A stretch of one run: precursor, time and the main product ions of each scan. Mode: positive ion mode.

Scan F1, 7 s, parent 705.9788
mzs = [705.979,685.983,646.021,645.006,644.008,602.018,582.014];
intensities = [0.40,0.06,0.05,0.11,1.00,0.17,0.07];

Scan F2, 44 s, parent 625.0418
mzs = [623.032,622.029,558.017,540.008,477.988,475.994,455.988,393.970];
intensities = [0.18,1.00,0.04,0.12,0.04,0.03,0.03,0.03];

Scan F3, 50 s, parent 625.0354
mzs = [623.031,622.029,558.019,540.006,477.991,475.995,455.989,393.971];
intensities = [0.17,1.00,0.04,0.13,0.05,0.03,0.03,0.03];

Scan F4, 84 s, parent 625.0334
mzs = [623.032,622.029,558.018,540.006,477.991,475.994,455.986,393.971];
intensities = [0.18,1.00,0.04,0.11,0.04,0.02,0.02,0.03];

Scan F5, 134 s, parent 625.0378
mzs = [623.032,622.029,558.018,540.007,477.991,475.993,455.986,393.971];
intensities = [0.18,1.00,0.04,0.11,0.04,0.02,0.02,0.02];

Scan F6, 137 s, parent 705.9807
mzs = [705.980,645.009,644.012,639.971,603.032,602.020,582.011,84.959];
intensities = [0.59,0.20,1.00,0.05,0.12,0.28,0.08,0.05];

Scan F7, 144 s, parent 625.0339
mzs = [623.032,622.029,558.017,540.005,477.990,475.995,455.991,393.970];
intensities = [0.19,1.00,0.04,0.12,0.05,0.02,0.03,0.03];

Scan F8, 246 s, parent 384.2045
mzs = [384.206,381.206,245.069,227.060,196.087,188.919];
intensities = [1.00,0.22,0.22,0.25,0.19,0.49];

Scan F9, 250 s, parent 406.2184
mzs = [406.215,404.215,403.712,403.208,283.088,277.095,262.938,233.073,207.052];
intensities = [1.00,0.10,0.26,0.16,0.14,0.09,0.09,0.09,0.10];

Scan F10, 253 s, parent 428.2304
mzs = [428.231,426.230,425.724,425.225,251.082,240.113,233.074,207.058,144.076];
intensities = [1.00,0.06,0.20,0.15,0.08,0.06,0.07,0.08,0.06];

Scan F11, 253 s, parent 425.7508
mzs = [233.066,196.081,188.920,177.113];
intensities = [1.00,0.79,0.67,0.79];

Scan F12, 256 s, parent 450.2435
mzs = [450.244,448.236,447.739,447.235,425.223,251.083,233.070,196.086,178.890,177.114,133.083,100.996];
intensities = [1.00,0.04,0.22,0.13,0.07,0.04,0.11,0.04,0.05,0.06,0.04,0.04];

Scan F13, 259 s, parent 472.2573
mzs = [472.258,469.748,469.246,447.231,161.065,133.086];
intensities = [1.00,0.11,0.13,0.05,0.05,0.11];

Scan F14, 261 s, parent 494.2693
mzs = [494.270,492.256,491.758,491.256,390.968,328.999,275.016,262.126,240.933,233.067];
intensities = [1.00,0.07,0.07,0.09,0.03,0.03,0.03,0.03,0.03,0.04];

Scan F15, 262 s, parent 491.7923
mzs = [469.745,133.085];
intensities = [0.58,1.00];

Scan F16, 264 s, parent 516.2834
mzs = [516.282,514.275,513.780,513.277,251.085,195.044,133.087,89.062];
intensities = [1.00,0.03,0.07,0.12,0.03,0.02,0.03,0.03];

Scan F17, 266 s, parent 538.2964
mzs = [538.297,536.291,535.789,535.290,367.032,277.095,177.113,133.085,89.059];
intensities = [1.00,0.04,0.05,0.06,0.02,0.03,0.03,0.03,0.03];

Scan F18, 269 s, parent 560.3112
mzs = [560.307,558.316,557.806,557.305,133.086];
intensities = [1.00,0.05,0.04,0.06,0.06];

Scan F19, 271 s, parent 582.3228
mzs = [582.322,580.301,579.813,579.313,221.139,188.104,177.111,166.090,144.077,133.085,89.061];
intensities = [1.00,0.03,0.04,0.06,0.02,0.03,0.03,0.03,0.04,0.06,0.05];

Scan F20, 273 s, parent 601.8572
mzs = [426.830,177.115,133.085];
intensities = [0.63,1.00,0.64];

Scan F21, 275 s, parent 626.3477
mzs = [626.347,624.035,623.842,623.032,622.028,559.018,558.013,542.011,541.010,540.002,478.991,415.977,274.929];
intensities = [0.37,0.24,0.02,1.00,0.03,0.02,0.02,0.03,0.11,0.03,0.04,0.02,0.02];

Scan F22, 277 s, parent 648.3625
mzs = [648.363,646.364,645.857,645.354,177.116,144.076];
intensities = [1.00,0.04,0.04,0.12,0.06,0.04];

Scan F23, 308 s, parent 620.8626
mzs = [602.021,559.024,558.015,541.008,540.007,478.989,477.990,475.996,457.984,455.988,415.974,413.978,411.984,395.971,393.970,373.969,353.957,352.952,351.960,349.962,333.950,331.953,329.956,311.952,292.922,291.941,290.928,289.945,287.951,269.936,245.938,177.111,133.085,124.080,102.069,89.060];
intensities = [0.04,0.03,0.39,0.11,1.00,0.04,0.43,0.27,0.05,0.22,0.10,0.18,0.03,0.06,0.21,0.04,0.05,0.03,0.09,0.04,0.05,0.13,0.05,0.04,0.04,0.04,0.05,0.07,0.04,0.05,0.03,0.04,0.05,0.04,0.04,0.06];

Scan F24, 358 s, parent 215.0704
mzs = [213.110,212.107,196.113,185.117,184.112,168.080,167.071,156.082,121.018,103.006,84.997];
intensities = [0.11,0.84,0.06,0.10,1.00,0.03,0.03,0.08,0.04,0.06,0.05];

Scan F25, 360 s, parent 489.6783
mzs = [489.677,389.110,388.107,378.086,370.096,360.079,343.120,342.117,342.068,334.107,333.112,329.104,328.102,319.097,316.085,315.090,314.087,305.082,298.075,294.102,276.090,269.100,268.097,258.081,240.070];
intensities = [0.06,0.02,0.09,0.02,0.05,0.03,0.10,1.00,0.02,0.06,0.46,0.05,0.52,0.19,0.05,0.03,0.30,0.09,0.03,0.02,0.04,0.08,0.47,0.03,0.02];

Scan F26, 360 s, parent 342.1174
mzs = [342.117,335.101,334.095,333.111,328.103,319.097,317.088,316.082,315.086,314.084,305.081,299.077,298.072,294.102,286.103,280.065,277.095,276.092,270.102,269.102,268.096,258.081,242.117,241.108,240.070,213.106,212.106,184.114,127.005];
intensities = [0.08,0.05,0.17,0.03,0.05,0.07,0.05,0.08,0.03,0.10,0.07,0.03,0.11,0.06,0.03,0.11,0.04,0.09,0.03,0.15,1.00,0.11,0.03,0.03,0.06,0.02,0.10,0.03,0.02];

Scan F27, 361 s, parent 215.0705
mzs = [213.109,212.106,185.120,184.112,167.075,156.083,148.898,136.931];
intensities = [0.11,0.86,0.06,1.00,0.05,0.09,0.07,0.06];

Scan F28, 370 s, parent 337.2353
mzs = [337.234,308.089];
intensities = [1.00,0.05];

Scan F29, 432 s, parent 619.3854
mzs = [559.023,558.019,541.010,540.007,478.979,477.989,475.993,457.984,455.989,440.325,439.321,415.975,413.980,395.967,393.970,391.978,379.297,373.964,361.287,353.959,352.943,351.961,333.949,331.955,291.940,290.924,289.941,282.229,281.226,255.210,254.198,253.195,251.181,206.968,145.101,125.992];
intensities = [0.04,0.35,0.10,1.00,0.03,0.37,0.17,0.05,0.25,0.06,0.24,0.19,0.17,0.05,0.29,0.06,0.05,0.04,0.04,0.05,0.05,0.10,0.08,0.11,0.10,0.06,0.07,0.03,0.06,0.04,0.04,0.15,0.04,0.05,0.03,0.05];

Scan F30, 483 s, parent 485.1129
mzs = [485.112,184.890];
intensities = [1.00,0.04];

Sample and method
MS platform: maXis
Preparation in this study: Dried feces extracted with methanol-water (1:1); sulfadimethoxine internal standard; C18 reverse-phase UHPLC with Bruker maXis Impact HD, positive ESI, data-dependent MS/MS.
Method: C18 positive ESI maXis
Material: standard mix
Run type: standard
Data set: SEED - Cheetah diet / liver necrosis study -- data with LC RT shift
